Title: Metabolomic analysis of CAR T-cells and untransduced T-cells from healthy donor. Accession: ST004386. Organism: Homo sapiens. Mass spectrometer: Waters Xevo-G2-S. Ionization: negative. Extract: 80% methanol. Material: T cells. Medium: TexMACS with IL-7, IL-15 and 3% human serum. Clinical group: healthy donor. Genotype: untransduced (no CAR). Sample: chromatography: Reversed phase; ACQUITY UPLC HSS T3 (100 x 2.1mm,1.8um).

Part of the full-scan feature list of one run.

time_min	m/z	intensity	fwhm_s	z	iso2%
16.53	734.854	1.1e4	49	-	-
16.53	465.233	4.2e3	6	-	-
16.53	730.831	3.9e3	29	-	-
16.53	1107.794	3.7e3	5	-	-
16.53	876.847	3.7e3	8	-	-
16.54	781.227	1.5e4	4	-	-
16.54	662.839	4.3e3	59	-	-
16.54	804.844	4.2e3	23	-	-
16.54	728.832	4.0e3	35	-	-
16.54	534.875	3.9e3	47	-	-
16.54	295.188	3.8e3	54	-	-
16.54	478.864	3.7e3	63	-	-
16.56	455.332	3.5e4	5	-	-
16.56	485.364	1.3e4	5	-	-
16.56	855.100	7.8e3	114	-	-
16.56	599.403	5.3e3	12	-	-
16.56	368.775	4.8e3	7	-	-
16.56	660.845	4.5e3	34	-	-
16.56	768.921	4.2e3	6	-	-
16.56	673.094	4.0e3	10	-	-
16.58	605.108	5.6e3	9	-	-
16.59	272.002	2.6e4	48	-	-
16.59	403.279	2.2e4	4	-	-
16.59	396.905	1.5e4	208	-	-
16.59	379.282	6.5e3	92	-	-
16.59	1025.194	5.7e3	26	-	-
16.59	526.828	5.3e3	15	-	-
16.59	520.288	4.0e3	4	-	-
16.61	232.106	1.7e4	47	-	-
16.61	1173.800	1.0e4	13	1	-
16.61	644.873	9.3e3	31	-	-
16.61	130.949	6.6e3	49	-	-
16.61	780.851	6.2e3	26	-	-
16.61	626.920	4.6e3	11	-	-
16.61	592.854	4.1e3	26	-	-
16.61	1085.178	4.1e3	11	1	-
16.63	299.269	1.8e4	5	-	-
16.63	195.058	4.0e3	14	-	-
16.65	543.299	6.6e3	6	-	-
16.66	541.478	1.8e4	5	-	-
16.66	613.419	1.5e4	5	-	-
16.66	719.121	1.2e4	57	-	-
16.66	313.249	1.2e4	7	-	-
16.66	425.324	7.5e3	6	-	-
16.66	381.247	7.4e3	35	-	-
16.66	861.386	6.2e3	7	-	-
16.66	1097.201	5.5e3	9	-	-
16.66	653.323	5.5e3	38	-	-
16.66	1025.289	4.4e3	34	-	-
16.66	997.362	4.1e3	9	-	-
16.66	429.958	3.9e3	29	-	-
16.68	323.231	3.3e4	7	1	-
16.68	385.201	2.7e4	7	-	-
16.68	384.175	2.7e4	6	-	-
16.68	589.174	2.6e4	10	1	-
16.68	725.154	2.4e4	11	1	-
16.68	657.164	2.1e4	10	-	-
16.68	459.212	2.0e4	9	1	-
16.68	663.182	1.9e4	11	1	-
16.68	595.192	1.8e4	11	1	-
16.68	370.336	1.7e4	4	-	-
16.68	793.143	1.6e4	11	1	-
16.68	403.179	1.6e4	5	-	-
16.68	737.445	1.6e4	5	1	-
16.68	442.181	1.6e4	4	-	-
16.68	521.185	1.6e4	7	-	-
16.68	731.172	1.6e4	13	1	-
16.68	805.434	1.4e4	5	1	-
16.68	935.394	1.4e4	7	1	-
16.68	873.424	1.4e4	6	1	-
16.68	1009.402	1.3e4	6	1	-
16.68	799.417	1.3e4	6	1	-
16.68	607.147	1.3e4	8	-	-
16.68	1278.905	1.3e4	4	-	-
16.68	1083.664	1.1e4	5	-	-
16.68	941.413	1.1e4	6	1	-
16.68	1003.384	1.1e4	7	1	-
16.68	453.195	1.1e4	7	-	-
16.68	867.406	1.1e4	6	-	-
16.68	947.685	1.1e4	4	-	-
16.68	573.352	1.1e4	45	1	-
16.68	1219.642	1.0e4	4	-	-
16.68	1015.675	9.5e3	5	-	-
16.68	867.150	9.4e3	12	-	-
16.68	533.474	9.3e3	4	-	-
16.68	815.389	9.1e3	5	-	-
16.68	539.157	9.1e3	4	-	-
16.68	741.118	9.1e3	5	-	-
16.68	1145.632	9.0e3	5	-	-
16.68	1151.658	8.8e3	4	-	-
16.68	401.180	8.6e3	6	-	-
16.68	1009.656	8.6e3	4	-	-
16.68	469.167	8.2e3	6	-	-
16.68	425.320	8.1e3	12	-	-
16.68	573.198	7.9e3	9	-	-
16.68	471.167	7.3e3	5	-	-
16.68	675.133	7.2e3	13	-	-
16.68	736.070	7.0e3	6	-	-
16.68	1101.305	6.6e3	104	-	-
16.68	1099.303	6.6e3	63	-	-
